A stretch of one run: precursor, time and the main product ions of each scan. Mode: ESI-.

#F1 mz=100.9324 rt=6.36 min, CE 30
Mz 99.9246 Int 841
Mz 100.9324 Int 999

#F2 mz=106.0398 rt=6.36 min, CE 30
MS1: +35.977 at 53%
Mz 72.9706 Int 29
Mz 78.0087 Int 29
Mz 82.6669 Int 34
Mz 106.0399 Int 999

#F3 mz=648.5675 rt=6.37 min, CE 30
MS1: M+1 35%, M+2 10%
Mz 83.0239 Int 272
Mz 84.0076 Int 999
Mz 128.8690 Int 61
Mz 297.2924 Int 99
Mz 325.3250 Int 136
Mz 469.4744 Int 67
Mz 563.5535 Int 692

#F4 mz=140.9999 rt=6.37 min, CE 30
Mz 141.0195 Int 999
Mz 141.0448 Int 509

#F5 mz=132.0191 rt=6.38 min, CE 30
Mz 77.0132 Int 999
Mz 91.0291 Int 776

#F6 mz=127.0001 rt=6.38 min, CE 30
Mz 86.0978 Int 940
Mz 117.1061 Int 999

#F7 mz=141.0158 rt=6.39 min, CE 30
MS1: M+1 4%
Mz 70.4274 Int 512
Mz 141.0188 Int 999

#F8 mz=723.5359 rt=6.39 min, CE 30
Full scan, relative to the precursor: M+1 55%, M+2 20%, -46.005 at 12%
Mz 100.9324 Int 335
Mz 115.9195 Int 999
Mz 158.9745 Int 519

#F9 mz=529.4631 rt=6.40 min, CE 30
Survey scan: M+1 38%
Mz 267.2682 Int 14
Mz 473.0651 Int 10
Mz 529.4628 Int 999

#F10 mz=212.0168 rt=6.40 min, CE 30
Mz 92.0493 Int 282
Mz 134.0269 Int 58
Mz 136.0427 Int 206
Mz 141.0004 Int 282
Mz 146.0965 Int 440
Mz 148.1121 Int 999
Mz 156.0115 Int 176

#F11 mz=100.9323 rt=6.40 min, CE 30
Mz 87.9749 Int 13
Mz 100.9324 Int 999

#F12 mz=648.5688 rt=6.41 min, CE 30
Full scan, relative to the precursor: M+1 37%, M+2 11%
Mz 83.0238 Int 428
Mz 84.0079 Int 999
Mz 297.2926 Int 124
Mz 325.3233 Int 147
Mz 513.5002 Int 80
Mz 563.5505 Int 822
Mz 641.6212 Int 102

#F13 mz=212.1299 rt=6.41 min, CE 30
Mz 92.0493 Int 271
Mz 136.0428 Int 230
Mz 141.0005 Int 345
Mz 146.0965 Int 464
Mz 148.1122 Int 999
Mz 156.0116 Int 209

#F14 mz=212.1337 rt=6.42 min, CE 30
Mz 92.0494 Int 296
Mz 134.0269 Int 58
Mz 136.0426 Int 186
Mz 141.0003 Int 297
Mz 146.0965 Int 405
Mz 148.1122 Int 999
Mz 156.0115 Int 174

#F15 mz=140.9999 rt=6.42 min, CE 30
Mz 81.0287 Int 754
Mz 86.0766 Int 813
Mz 88.9367 Int 924
Mz 90.0917 Int 776
Mz 95.8542 Int 818
Mz 96.0650 Int 999
Mz 96.9171 Int 974
Mz 109.0587 Int 822
Mz 109.1252 Int 856
Mz 109.9671 Int 767
Mz 114.0076 Int 955
Mz 117.1263 Int 898
Mz 136.1712 Int 974

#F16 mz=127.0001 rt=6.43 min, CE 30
Mz 70.1004 Int 816
Mz 75.2738 Int 999

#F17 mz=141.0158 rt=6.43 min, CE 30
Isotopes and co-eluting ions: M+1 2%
Mz 74.1482 Int 508
Mz 88.0200 Int 499
Mz 88.4277 Int 443
Mz 108.3374 Int 471
Mz 134.2285 Int 503
Mz 141.0190 Int 999

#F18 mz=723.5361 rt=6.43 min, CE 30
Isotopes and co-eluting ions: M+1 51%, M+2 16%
Mz 100.9324 Int 310
Mz 115.9195 Int 999
Mz 158.9746 Int 585

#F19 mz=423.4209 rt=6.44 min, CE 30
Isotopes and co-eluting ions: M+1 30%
Mz 105.8520 Int 13
Mz 105.8612 Int 9
Mz 423.4211 Int 999

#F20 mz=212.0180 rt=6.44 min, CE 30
Mz 92.0493 Int 296
Mz 136.0426 Int 196
Mz 141.0005 Int 312
Mz 146.0965 Int 442
Mz 148.1122 Int 999
Mz 156.0114 Int 198

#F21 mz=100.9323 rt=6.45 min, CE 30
Mz 99.9245 Int 833
Mz 100.9323 Int 999

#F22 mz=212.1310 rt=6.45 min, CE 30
Mz 92.0492 Int 269
Mz 136.0427 Int 219
Mz 141.0003 Int 276
Mz 146.0964 Int 466
Mz 148.1121 Int 999
Mz 156.0115 Int 188

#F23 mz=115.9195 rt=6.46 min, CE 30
Mz 89.0133 Int 913
Mz 99.9246 Int 167
Mz 115.9193 Int 999

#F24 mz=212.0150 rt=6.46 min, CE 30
Mz 92.0493 Int 321
Mz 136.0426 Int 235
Mz 141.0003 Int 298
Mz 146.0964 Int 461
Mz 148.1122 Int 999
Mz 156.0114 Int 212
Mz 212.0158 Int 57

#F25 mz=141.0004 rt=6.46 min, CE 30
Mz 76.5846 Int 874
Mz 80.9066 Int 999
Mz 134.6792 Int 830

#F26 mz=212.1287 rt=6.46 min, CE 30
Mz 92.0493 Int 313
Mz 134.0274 Int 52
Mz 136.0426 Int 244
Mz 141.0005 Int 330
Mz 146.0965 Int 470
Mz 148.1122 Int 999
Mz 156.0115 Int 208

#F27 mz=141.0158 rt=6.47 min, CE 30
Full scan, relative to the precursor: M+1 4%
Mz 107.7115 Int 262
Mz 108.8001 Int 239
Mz 128.2952 Int 270
Mz 129.6568 Int 247
Mz 141.0198 Int 999

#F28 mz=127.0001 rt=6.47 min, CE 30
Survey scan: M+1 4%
Mz 80.4608 Int 834
Mz 82.8295 Int 859
Mz 89.4589 Int 999
Mz 118.5851 Int 774
Mz 123.3997 Int 856

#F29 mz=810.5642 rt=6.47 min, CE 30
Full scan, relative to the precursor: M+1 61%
Mz 281.2486 Int 999
Mz 309.2802 Int 157
Mz 464.3142 Int 64
Mz 728.5605 Int 332

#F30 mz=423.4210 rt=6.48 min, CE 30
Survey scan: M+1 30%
Mz 105.8522 Int 10
Mz 105.8612 Int 6
Mz 423.4210 Int 999

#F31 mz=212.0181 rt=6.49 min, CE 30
Mz 92.0493 Int 333
Mz 136.0427 Int 221
Mz 141.0004 Int 333
Mz 146.0966 Int 453
Mz 148.1122 Int 999
Mz 156.0113 Int 203

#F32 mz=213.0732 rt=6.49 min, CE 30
Mz 92.0494 Int 140
Mz 93.0526 Int 173
Mz 136.0426 Int 145
Mz 137.0460 Int 117
Mz 141.0006 Int 163
Mz 142.0039 Int 185
Mz 147.1000 Int 541
Mz 148.1122 Int 80
Mz 149.1157 Int 999
Mz 156.0117 Int 86
Mz 157.0147 Int 108

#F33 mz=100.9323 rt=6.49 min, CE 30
Mz 77.6797 Int 11
Mz 82.5012 Int 10
Mz 100.9324 Int 999

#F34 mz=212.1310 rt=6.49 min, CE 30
Mz 92.0493 Int 293
Mz 134.0268 Int 71
Mz 136.0426 Int 208
Mz 141.0005 Int 282
Mz 146.0965 Int 437
Mz 148.1122 Int 999
Mz 156.0115 Int 191

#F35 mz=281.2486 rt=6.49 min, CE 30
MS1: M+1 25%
Mz 220.6510 Int 12
Mz 281.2487 Int 999

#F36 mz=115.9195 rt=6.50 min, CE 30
Mz 78.3332 Int 123
Mz 89.0132 Int 999
Mz 115.9198 Int 848

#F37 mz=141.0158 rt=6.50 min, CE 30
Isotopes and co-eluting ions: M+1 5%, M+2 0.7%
Mz 82.0340 Int 593
Mz 141.0191 Int 999

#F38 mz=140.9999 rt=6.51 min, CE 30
Mz 88.3930 Int 627
Mz 114.0084 Int 999
Mz 115.7631 Int 618
Mz 137.4703 Int 687
Mz 137.7114 Int 618

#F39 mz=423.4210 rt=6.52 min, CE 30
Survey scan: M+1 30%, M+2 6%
Mz 105.8521 Int 12
Mz 105.8612 Int 8
Mz 423.4211 Int 999

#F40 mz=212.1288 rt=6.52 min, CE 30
Mz 92.0493 Int 301
Mz 136.0426 Int 195
Mz 141.0005 Int 284
Mz 146.0965 Int 413
Mz 148.1122 Int 999
Mz 156.0116 Int 187

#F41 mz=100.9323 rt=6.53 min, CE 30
Mz 86.8237 Int 15
Mz 100.9323 Int 999

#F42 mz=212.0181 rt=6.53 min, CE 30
Mz 92.0493 Int 252
Mz 134.0271 Int 58
Mz 136.0425 Int 231
Mz 141.0004 Int 302
Mz 146.0965 Int 452
Mz 148.1122 Int 999
Mz 156.0114 Int 196

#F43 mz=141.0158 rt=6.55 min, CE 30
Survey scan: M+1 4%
Mz 71.2806 Int 240
Mz 80.9837 Int 229
Mz 84.3984 Int 253
Mz 84.6300 Int 250
Mz 141.0198 Int 999

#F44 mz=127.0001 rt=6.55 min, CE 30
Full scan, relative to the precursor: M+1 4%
Mz 72.2031 Int 888
Mz 95.1787 Int 999

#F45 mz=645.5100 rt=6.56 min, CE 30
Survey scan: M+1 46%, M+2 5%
Mz 94.0479 Int 119
Mz 139.0202 Int 109
Mz 261.1273 Int 108
Mz 293.0894 Int 122
Mz 445.8795 Int 123
Mz 627.5198 Int 999

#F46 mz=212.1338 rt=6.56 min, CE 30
Mz 92.0493 Int 287
Mz 136.0427 Int 209
Mz 141.0004 Int 319
Mz 146.0965 Int 461
Mz 148.1121 Int 999
Mz 156.0116 Int 221
Mz 212.1378 Int 70

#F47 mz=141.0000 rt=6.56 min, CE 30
Mz 76.0987 Int 905
Mz 114.0087 Int 999

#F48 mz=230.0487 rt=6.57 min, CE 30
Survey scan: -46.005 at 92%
Mz 80.9268 Int 600
Mz 107.5184 Int 602
Mz 135.1853 Int 571
Mz 184.0430 Int 764
Mz 205.0705 Int 663
Mz 220.6444 Int 999

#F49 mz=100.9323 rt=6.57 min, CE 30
Mz 81.1864 Int 20
Mz 85.3037 Int 22
Mz 100.9323 Int 999

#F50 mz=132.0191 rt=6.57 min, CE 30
Mz 77.0135 Int 999
Mz 81.9921 Int 202
Mz 91.0289 Int 856
Mz 101.0567 Int 243

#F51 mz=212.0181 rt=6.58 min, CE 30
Mz 92.0493 Int 260
Mz 136.0425 Int 223
Mz 141.0004 Int 303
Mz 146.0965 Int 412
Mz 148.1122 Int 999
Mz 156.0113 Int 206

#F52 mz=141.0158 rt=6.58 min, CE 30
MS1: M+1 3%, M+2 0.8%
Mz 101.0955 Int 618
Mz 120.6815 Int 600
Mz 141.0195 Int 999

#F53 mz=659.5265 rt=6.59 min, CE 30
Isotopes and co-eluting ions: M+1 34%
Mz 92.8925 Int 420
Mz 118.9435 Int 520
Mz 149.1547 Int 516
Mz 192.1896 Int 511
Mz 323.8914 Int 535
Mz 481.2962 Int 999
Mz 613.4014 Int 675

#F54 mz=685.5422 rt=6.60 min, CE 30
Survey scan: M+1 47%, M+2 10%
Mz 171.1321 Int 929
Mz 253.8763 Int 999
Mz 278.3116 Int 915
Mz 353.8560 Int 805

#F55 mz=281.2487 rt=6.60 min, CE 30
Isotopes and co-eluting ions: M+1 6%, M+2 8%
Mz 94.2846 Int 11
Mz 281.2485 Int 999

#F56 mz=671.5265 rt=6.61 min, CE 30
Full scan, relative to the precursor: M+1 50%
Mz 142.6651 Int 562
Mz 180.2558 Int 585
Mz 220.6503 Int 999

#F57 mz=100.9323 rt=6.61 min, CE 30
Mz 72.9250 Int 17
Mz 79.8586 Int 17
Mz 100.9324 Int 999

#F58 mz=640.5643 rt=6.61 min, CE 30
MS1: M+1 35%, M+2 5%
Mz 111.9570 Int 940
Mz 186.0819 Int 997
Mz 221.9106 Int 842
Mz 514.3386 Int 999

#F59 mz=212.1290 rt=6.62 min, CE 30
Mz 92.0493 Int 273
Mz 134.0269 Int 56
Mz 136.0427 Int 220
Mz 141.0004 Int 311
Mz 146.0965 Int 475
Mz 148.1121 Int 999
Mz 156.0115 Int 179

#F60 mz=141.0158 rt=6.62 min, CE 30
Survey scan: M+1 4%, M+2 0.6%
Mz 88.2234 Int 738
Mz 141.0196 Int 999

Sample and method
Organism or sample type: Homo sapiens
Acquired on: Thermo Q Exactive HF hybrid Orbitrap
Preparation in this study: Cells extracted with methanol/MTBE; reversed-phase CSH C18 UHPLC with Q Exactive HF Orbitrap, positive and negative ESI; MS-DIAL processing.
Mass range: lowmz
Genotype: wild type
Treatment: fatty acid supplementation
Method: reversed phase C18, negative mode
Material: iPSC-derived cardiomyocytes
Time: 12 days
Study: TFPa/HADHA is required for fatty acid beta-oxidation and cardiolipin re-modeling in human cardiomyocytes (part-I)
